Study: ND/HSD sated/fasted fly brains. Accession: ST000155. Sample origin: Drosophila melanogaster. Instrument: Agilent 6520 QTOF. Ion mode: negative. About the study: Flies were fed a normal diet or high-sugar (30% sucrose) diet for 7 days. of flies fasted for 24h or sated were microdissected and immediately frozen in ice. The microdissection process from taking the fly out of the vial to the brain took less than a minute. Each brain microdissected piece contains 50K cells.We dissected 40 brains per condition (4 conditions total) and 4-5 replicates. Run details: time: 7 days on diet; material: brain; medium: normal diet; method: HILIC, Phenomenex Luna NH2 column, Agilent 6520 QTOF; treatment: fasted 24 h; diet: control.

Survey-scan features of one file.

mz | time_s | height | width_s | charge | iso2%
194.940 | 1247 | 2.3e3 | 9 | - | -
194.935 | 1255 | 2.3e3 | 9 | - | -
347.040 | 1262 | 1.4e4 | 10 | 1 | -
502.994 | 1262 | 3.3e3 | 10 | 1 | 12
194.938 | 1264 | 2.5e3 | 32 | - | -
275.018 | 1279 | 4.4e3 | 10 | - | -
286.912 | 1282 | 2.9e3 | 51 | - | -
210.920 | 1287 | 2.7e3 | 27 | - | -
208.935 | 1288 | 2.3e3 | 53 | - | -
191.020 | 1297 | 1.3e4 | 15 | 1 | -
377.994 | 1298 | 9.9e3 | 15 | - | -
372.971 | 1298 | 4.8e3 | 18 | 1 | 12
134.036 | 1298 | 3.1e3 | 13 | - | -
196.036 | 1298 | 2.7e3 | 13 | - | -
179.029 | 1298 | 2.4e3 | 11 | - | -
534.944 | 1298 | 2.2e3 | 21 | - | -
197.040 | 1299 | 1.0e5 | 12 | 1 | 2
378.991 | 1299 | 3.8e4 | 15 | 1 | 11
301.014 | 1299 | 1.7e4 | 14 | - | -
455.970 | 1299 | 2.4e3 | 14 | - | -
508.948 | 1299 | 2.2e3 | 13 | - | -
116.026 | 1300 | 1.6e4 | 12 | - | -
456.967 | 1300 | 7.0e3 | 18 | 1 | 20
300.017 | 1300 | 5.0e3 | 14 | - | -
417.097 | 1300 | 2.8e3 | 13 | 1 | -
294.994 | 1300 | 2.5e3 | 17 | - | -
184.986 | 1311 | 2.2e3 | 16 | - | -
293.890 | 1318 | 2.4e3 | 29 | - | -
78.960 | 1328 | 2.4e3 | 12 | - | -
323.932 | 1329 | 8.9e3 | 11 | 1 | 9
167.978 | 1329 | 8.4e3 | 12 | - | -
156.946 | 1329 | 5.5e3 | 347 | - | -
401.910 | 1329 | 4.4e3 | 12 | - | -
194.939 | 1329 | 3.4e3 | 75 | - | -
227.945 | 1329 | 3.4e3 | 11 | - | -
149.968 | 1329 | 2.6e3 | 12 | - | -
245.956 | 1330 | 4.9e3 | 13 | - | -
479.886 | 1332 | 2.4e3 | 15 | - | -
116.963 | 1337 | 3.2e3 | 230 | - | -
132.936 | 1349 | 2.8e3 | 374 | - | -
293.892 | 1349 | 2.7e3 | 31 | - | -
426.022 | 1361 | 1.2e4 | 12 | 1 | -
270.881 | 1361 | 2.7e3 | 69 | - | -
441.040 | 1362 | 1.4e4 | 11 | - | -
440.040 | 1363 | 2.9e3 | 12 | - | -
293.891 | 1370 | 3.0e3 | 37 | - | -
343.072 | 1373 | 2.3e3 | 21 | - | -
517.037 | 1374 | 2.6e3 | 26 | 1 | -
270.882 | 1377 | 2.9e3 | 20 | - | -
258.921 | 1386 | 9.3e3 | 128 | - | -
345.008 | 1388 | 3.9e3 | 11 | - | -
338.987 | 1390 | 3.6e3 | 13 | - | -
288.909 | 1419 | 2.2e3 | 203 | - | -
194.939 | 1427 | 4.2e3 | 283 | - | -
214.914 | 1428 | 2.7e3 | 294 | - | -
192.903 | 1429 | 3.0e3 | 294 | - | -
442.017 | 1431 | 3.5e3 | 15 | - | -
270.881 | 1434 | 3.3e3 | 118 | - | -
210.919 | 1435 | 4.5e3 | 182 | - | -
208.935 | 1437 | 3.8e3 | 142 | - | -
312.898 | 1438 | 4.3e3 | 157 | 1 | 30
210.917 | 1493 | 3.5e3 | 17 | - | -
270.880 | 1511 | 2.8e3 | 14 | - | -
270.882 | 1534 | 3.3e3 | 133 | - | -
536.806 | 1537 | 2.7e3 | 393 | - | -
318.888 | 1542 | 2.8e3 | 226 | - | -
638.782 | 1545 | 2.4e3 | 394 | - | -
210.921 | 1551 | 3.6e3 | 12 | - | -
270.879 | 1585 | 2.9e3 | 7 | - | -
535.808 | 1591 | 3.6e3 | 450 | - | -
577.819 | 1617 | 3.0e3 | 340 | - | -
173.958 | 1619 | 9.1e3 | 381 | - | -
233.924 | 1619 | 4.7e3 | 376 | - | -
656.792 | 1619 | 2.9e3 | 383 | 1 | -
413.863 | 1620 | 2.2e3 | 29 | - | -
154.947 | 1623 | 5.8e4 | 390 | - | -
500.839 | 1623 | 4.2e3 | 349 | - | -
337.898 | 1624 | 1.0e4 | 352 | - | -
210.921 | 1624 | 4.3e3 | 191 | - | -
172.958 | 1625 | 8.5e4 | 391 | - | -
475.841 | 1625 | 7.8e3 | 465 | - | -
534.808 | 1625 | 7.6e3 | 458 | - | -
225.011 | 1625 | 7.5e3 | 13 | 2 | -
352.858 | 1625 | 6.5e3 | 281 | - | -
293.891 | 1625 | 5.1e3 | 159 | - | -
519.848 | 1625 | 3.2e3 | 298 | - | -
292.891 | 1626 | 2.5e4 | 267 | - | -
136.937 | 1626 | 1.6e4 | 381 | - | -
258.921 | 1626 | 1.3e4 | 302 | - | -
338.896 | 1626 | 8.4e3 | 301 | - | -
456.832 | 1626 | 7.5e3 | 455 | - | -
414.874 | 1626 | 7.3e3 | 429 | - | -
578.816 | 1626 | 6.0e3 | 435 | 1 | 36
312.901 | 1626 | 3.9e3 | 229 | - | -
439.875 | 1626 | 3.3e3 | 278 | - | -
430.834 | 1626 | 2.8e3 | 292 | - | -
336.898 | 1627 | 4.4e4 | 400 | - | -
396.865 | 1627 | 3.0e4 | 453 | 1 | -
155.947 | 1627 | 6.8e3 | 367 | - | -
395.868 | 1627 | 6.8e3 | 456 | - | -
318.888 | 1627 | 3.1e3 | 104 | - | -
335.902 | 1628 | 1.1e4 | 351 | - | -
440.872 | 1628 | 6.7e3 | 309 | - | -
370.868 | 1628 | 6.1e3 | 302 | - | -
412.824 | 1628 | 5.1e3 | 434 | - | -
517.851 | 1628 | 3.4e3 | 359 | - | -
259.921 | 1628 | 2.8e3 | 252 | - | -
455.835 | 1628 | 2.1e3 | 325 | - | -
310.902 | 1629 | 1.1e4 | 196 | 1 | -
458.830 | 1629 | 2.4e3 | 316 | - | -
520.847 | 1629 | 2.3e3 | 167 | 1 | -
314.025 | 1630 | 1.3e4 | 8 | 2 | -
476.840 | 1631 | 6.4e3 | 447 | - | -
380.905 | 1631 | 2.6e3 | 304 | - | -
257.925 | 1632 | 3.7e3 | 318 | - | -
232.925 | 1633 | 2.8e4 | 409 | - | -
518.849 | 1633 | 7.6e3 | 376 | - | -
294.889 | 1633 | 4.6e3 | 326 | - | -
552.818 | 1633 | 3.0e3 | 401 | - | -
274.881 | 1634 | 4.9e3 | 278 | 1 | -
441.872 | 1634 | 2.5e3 | 77 | - | -
398.863 | 1635 | 7.6e3 | 446 | - | -
415.874 | 1635 | 2.6e3 | 354 | - | -
259.921 | 1640 | 2.3e3 | 76 | - | -
194.938 | 1641 | 2.3e3 | 78 | - | -
255.233 | 1642 | 3.7e3 | 27 | 1 | -
923.732 | 1642 | 2.7e3 | 10 | 3 | -
695.464 | 1644 | 2.4e3 | 10 | 1 | -
851.420 | 1645 | 2.3e3 | 12 | 1 | -
697.479 | 1646 | 2.6e3 | 12 | - | -
853.433 | 1647 | 2.6e3 | 12 | 1 | -
248.972 | 1653 | 1.3e4 | 37 | 1 | -
594.776 | 1653 | 2.2e3 | 427 | - | -
474.842 | 1654 | 2.1e4 | 477 | - | -
473.845 | 1655 | 5.3e3 | 444 | - | -
457.832 | 1655 | 3.1e3 | 391 | - | -
283.264 | 1655 | 2.3e3 | 12 | - | -
288.909 | 1675 | 3.2e3 | 164 | - | -
210.924 | 1717 | 3.9e3 | 159 | - | -
248.973 | 1764 | 2.9e3 | 57 | - | -
156.944 | 1772 | 2.6e3 | 14 | - | -
210.922 | 1779 | 3.3e3 | 14 | - | -
233.924 | 1801 | 2.3e3 | 29 | - | -
312.906 | 1821 | 2.4e3 | 130 | - | -
255.233 | 1821 | 2.3e3 | 123 | - | -
156.946 | 1827 | 2.3e3 | 56 | - | -
210.924 | 1851 | 2.6e3 | 26 | - | -
210.922 | 1876 | 3.3e3 | 19 | - | -
248.975 | 1886 | 3.4e3 | 8 | - | -
210.922 | 1905 | 2.8e3 | 10 | - | -
255.233 | 1948 | 2.8e3 | 140 | - | -
248.972 | 1952 | 4.0e3 | 174 | - | -
248.974 | 1953 | 3.3e3 | 19 | - | -
310.901 | 2019 | 2.2e3 | 138 | - | -
255.233 | 2023 | 2.6e3 | 72 | - | -
174.957 | 2048 | 2.3e3 | 12 | - | -
210.924 | 2049 | 2.9e3 | 186 | - | -
395.867 | 2059 | 2.4e3 | 50 | - | -
210.923 | 2067 | 2.5e3 | 128 | - | -
210.926 | 2161 | 2.4e3 | 17 | - | -
